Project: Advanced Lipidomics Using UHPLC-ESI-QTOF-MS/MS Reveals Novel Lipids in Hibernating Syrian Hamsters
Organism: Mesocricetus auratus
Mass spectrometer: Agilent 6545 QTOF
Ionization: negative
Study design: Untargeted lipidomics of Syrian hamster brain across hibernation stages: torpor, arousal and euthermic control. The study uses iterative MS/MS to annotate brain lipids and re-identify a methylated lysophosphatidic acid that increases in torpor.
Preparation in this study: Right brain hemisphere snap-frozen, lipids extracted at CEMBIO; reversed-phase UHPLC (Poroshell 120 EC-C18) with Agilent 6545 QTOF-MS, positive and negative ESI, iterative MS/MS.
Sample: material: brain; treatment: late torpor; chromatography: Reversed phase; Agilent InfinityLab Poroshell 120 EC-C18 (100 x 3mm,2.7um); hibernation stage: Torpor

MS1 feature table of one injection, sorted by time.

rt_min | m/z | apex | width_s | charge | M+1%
4.44 | 535.333 | 1.1e3 | 4 | - | -
4.44 | 744.485 | 1.1e3 | 36 | - | -
4.44 | 341.269 | 9.9e2 | 22 | - | -
4.44 | 797.509 | 9.9e2 | 12 | - | -
4.45 | 410.279 | 3.4e3 | 72 | - | -
4.45 | 765.473 | 1.6e3 | 3 | - | -
4.45 | 689.556 | 1.6e3 | 11 | 1 | 58
4.45 | 559.385 | 1.1e3 | 4 | - | -
4.45 | 697.491 | 1.0e3 | 10 | - | -
4.45 | 394.324 | 1.0e3 | 8 | - | -
4.46 | 759.481 | 1.3e3 | 12 | - | -
4.46 | 395.313 | 3.4e3 | 150 | - | -
4.47 | 445.316 | 3.8e3 | 3 | 1 | 25
4.47 | 455.278 | 1.3e3 | 99 | 1 | 42
4.47 | 521.377 | 1.3e3 | 3 | - | -
4.48 | 543.389 | 3.0e3 | 6 | - | -
4.51 | 741.471 | 1.5e3 | 13 | - | -
4.51 | 699.460 | 1.2e3 | 14 | - | -
4.52 | 786.522 | 2.1e3 | 11 | 1 | 43
4.53 | 725.476 | 1.1e3 | 8 | - | -
4.54 | 431.337 | 6.1e3 | 4 | 1 | 28
4.54 | 415.320 | 2.1e3 | 3 | 1 | 27
4.56 | 806.552 | 2.9e3 | 6 | 1 | 45
4.56 | 1062.017 | 1.2e3 | 7 | 2 | 94
4.56 | 822.547 | 2.3e3 | 8 | 1 | 52
4.56 | 792.506 | 1.4e3 | 18 | - | -
4.56 | 520.284 | 1.0e3 | 69 | - | -
4.57 | 369.336 | 2.5e3 | 7 | 1 | 28
4.57 | 399.326 | 1.4e3 | 5 | - | -
4.57 | 253.082 | 1.1e3 | 52 | - | -
4.58 | 543.383 | 6.6e3 | 3 | 1 | 31
4.58 | 629.399 | 1.9e3 | 4 | 1 | 45
4.58 | 469.352 | 1.6e3 | 4 | - | -
4.58 | 579.359 | 1.6e3 | 3 | - | -
4.59 | 606.379 | 2.6e3 | 4 | 1 | 35
4.59 | 517.298 | 1.7e3 | 30 | - | -
4.60 | 703.490 | 6.6e3 | 4 | 1 | 44
4.61 | 776.507 | 1.2e3 | 8 | - | -
4.61 | 242.176 | 1.1e3 | 13 | - | -
4.61 | 167.975 | 1.0e3 | 23 | - | -
4.61 | 818.517 | 1.7e3 | 13 | 1 | 59
4.61 | 398.334 | 1.3e3 | 25 | - | -
4.62 | 798.525 | 1.6e3 | 8 | - | -
4.62 | 120.039 | 1.1e3 | 153 | - | -
4.63 | 786.502 | 1.5e3 | 4 | - | -
4.64 | 571.435 | 2.0e3 | 7 | 1 | 39
4.64 | 482.298 | 1.0e3 | 17 | - | -
4.66 | 569.399 | 1.8e3 | 4 | 1 | 30
4.66 | 804.533 | 1.4e3 | 12 | - | -
4.66 | 729.506 | 3.8e3 | 5 | 1 | 57
4.67 | 802.519 | 3.3e3 | 13 | 1 | 51
4.68 | 846.549 | 2.2e3 | 3 | 1 | 44
4.68 | 786.519 | 2.0e3 | 3 | - | -
4.68 | 791.511 | 1.4e3 | 29 | - | -
4.69 | 717.506 | 2.3e3 | 4 | 1 | 62
4.69 | 768.489 | 1.9e3 | 28 | - | -
4.70 | 581.404 | 4.7e3 | 5 | 1 | 39
4.70 | 397.311 | 3.6e3 | 5 | 1 | 35
4.70 | 848.564 | 1.9e3 | 9 | 1 | 48
4.70 | 800.538 | 1.2e3 | 21 | 1 | 66
4.71 | 475.342 | 5.1e3 | 4 | 1 | 35
4.71 | 915.597 | 2.5e3 | 3 | - | -
4.71 | 807.506 | 1.5e3 | 26 | - | -
4.71 | 521.379 | 1.2e3 | 6 | 1 | 37
4.71 | 787.508 | 1.0e3 | 14 | - | -
4.72 | 784.485 | 1.8e3 | 25 | - | -
4.72 | 591.390 | 1.2e3 | 4 | - | -
4.72 | 757.466 | 1.1e3 | 15 | 1 | 60
4.72 | 110.007 | 9.8e2 | 25 | - | -
4.74 | 479.372 | 4.6e3 | 4 | 1 | 31
4.74 | 917.538 | 1.8e3 | 4 | 1 | 64
4.74 | 457.352 | 1.3e3 | 4 | - | -
4.75 | 414.358 | 3.2e3 | 4 | 1 | 36
4.75 | 786.501 | 1.7e3 | 16 | 1 | 58
4.76 | 719.486 | 8.0e3 | 10 | 1 | 46
4.76 | 800.508 | 1.1e3 | 8 | - | -
4.76 | 901.543 | 1.8e3 | 4 | 1 | 57
4.76 | 784.546 | 1.0e3 | 6 | 1 | 80
4.77 | 743.519 | 1.5e3 | 5 | 1 | 56
4.78 | 719.584 | 1.1e3 | 4 | 1 | 55
4.78 | 102.974 | 9.5e2 | 78 | - | -
4.79 | 518.298 | 1.1e3 | 34 | - | -
4.79 | 361.311 | 1.0e3 | 4 | - | -
4.80 | 236.078 | 3.3e3 | 172 | - | -
4.80 | 765.514 | 1.6e3 | 11 | - | -
4.80 | 899.527 | 1.3e3 | 4 | 1 | 47
4.81 | 750.482 | 1.7e3 | 5 | 1 | 50
4.82 | 440.374 | 3.7e3 | 4 | 1 | 24
4.82 | 411.347 | 2.9e3 | 56 | - | -
4.82 | 830.551 | 1.4e3 | 7 | - | -
4.82 | 1251.576 | 9.5e2 | 5 | 2 | 93
4.83 | 745.501 | 2.8e3 | 11 | 1 | 50
4.83 | 936.607 | 2.1e3 | 8 | 1 | 68
4.83 | 1208.573 | 1.2e3 | 5 | 2 | 125
4.83 | 1229.578 | 1.0e3 | 5 | 2 | 111
4.85 | 729.506 | 5.4e3 | 6 | 1 | 50
4.85 | 733.502 | 2.9e3 | 10 | 1 | 46
4.85 | 354.301 | 9.6e2 | 3 | - | -
4.86 | 701.475 | 4.2e3 | 6 | 1 | 49
4.86 | 427.341 | 2.2e3 | 4 | 1 | 24
